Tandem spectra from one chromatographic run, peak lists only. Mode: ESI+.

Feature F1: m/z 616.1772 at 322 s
616.1779:100 557.1642:53 498.1506:15 558.1678:9 86.0967:3 499.1537:3 70.0655:2 84.0810:1 543.1460:1 72.0811:1 556.1673:1 120.0807:1 110.0714:1 136.0758:1

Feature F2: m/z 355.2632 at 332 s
355.2637:100 131.0858:14 147.1171:14 81.0701:11 213.1648:11 109.1015:10 93.0699:10 70.0654:10 247.1698:9 159.1176:9 86.0967:8 105.0702:8 178.0927:8 145.1015:7 95.0855:7 157.9189:7 119.0852:7

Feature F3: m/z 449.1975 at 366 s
172.9527:100 449.1965:92 228.9793:40 154.9418:35 210.9688:35 190.9629:21 86.0968:8 246.9898:8 136.9316:7 393.1724:7 431.1897:6 70.0654:5 95.0855:5 244.3019:4 232.2884:4 114.9050:4 201.1689:4 69.0197:4 87.9539:3

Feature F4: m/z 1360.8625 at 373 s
313.2737:100 454.2932:57 62.0606:31 436.2826:27 314.2773:9 393.2407:7 455.2968:6 155.0105:5 282.2792:3 454.2340:3 437.2851:2 216.0629:2 71.0858:2 1189.5338:2 1093.7714:2 431.3954:2 701.8472:2 563.8746:2 437.8839:1 62.0902:1 60.9757:1

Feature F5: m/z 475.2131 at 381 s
475.2140:100 172.9526:58 228.9789:35 210.9682:32 154.9418:27 339.2210:18 190.9630:16 457.2027:16 321.2108:10 136.9314:8 246.9893:6 155.0106:4 192.9571:4 137.0004:4 212.9839:3 401.1775:3 433.1989:3 419.1876:3 98.9845:3 340.2257:2 458.2076:2 451.2137:2 67.0545:2 211.0363:2 322.2156:1 230.9943:1 86.0963:1 81.0701:1

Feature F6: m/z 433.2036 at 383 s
433.2034:100 172.9525:91 154.9418:35 190.9630:28 415.1920:15 210.9683:12 136.9311:11 228.9787:8 192.9574:7 212.9837:5 198.9681:4 102.9255:3 211.9763:2 377.1750:2 216.9797:1 195.9687:1 86.0966:1 182.9735:1 230.9953:1

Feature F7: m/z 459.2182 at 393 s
172.9524:100 459.2180:98 154.9419:41 441.2078:34 190.9632:33 136.9312:14 210.9682:11 228.9780:9 192.9573:3 212.9837:3 403.1923:3 442.2085:2 95.0855:2 198.9678:2 216.9782:2 108.8620:1 73.0928:1 53.9919:1 84.0937:1

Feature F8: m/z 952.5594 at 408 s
461.2659:100 504.3081:94 443.2565:23 341.3084:19 120.9664:18 471.2506:8 195.0010:7 309.9210:6 632.2560:6 292.1504:5 149.0724:5 69.9132:5 219.0203:5 199.2401:4

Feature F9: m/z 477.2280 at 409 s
477.2296:100 172.9525:94 228.9788:46 210.9682:45 154.9418:38 190.9631:27 136.9312:13 459.2176:13 421.2034:9 341.2373:8 246.9893:8 192.9574:5 403.1935:4 212.9841:2 359.2473:2 195.9682:2 323.2268:1

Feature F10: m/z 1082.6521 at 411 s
341.3056:100 62.0605:26 464.3148:12 482.3243:11 342.3083:11 310.3103:8 421.2729:6 155.0106:6 57.0704:5 71.0859:5 85.1014:3 198.0536:2 216.0650:2 109.1014:2 67.0546:1 465.3165:1 97.1016:1 81.0701:1 95.0860:1 490.3902:1

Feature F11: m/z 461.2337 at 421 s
172.9524:100 461.2342:93 154.9418:36 190.9629:32 443.2224:20 210.9681:16 136.9310:14 228.9791:11 192.9567:5 212.9832:5 198.9676:4 211.9748:3 444.2256:3 102.9256:1 405.2091:1 216.9782:1 229.9877:1

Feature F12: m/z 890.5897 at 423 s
294.3154:100 466.3299:51 312.3263:43 448.3199:21 467.3339:6 155.0105:5 295.3200:5 84.0811:5 784.2181:4 835.3140:4 821.6069:4 493.0793:4 73.9284:3 129.9335:3

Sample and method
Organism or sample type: Mus musculus
Mass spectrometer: Q Exactive
Method: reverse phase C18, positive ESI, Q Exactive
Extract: methanol-water (1:1)
Dataset: ABX 3D Mouse Plates 1-16
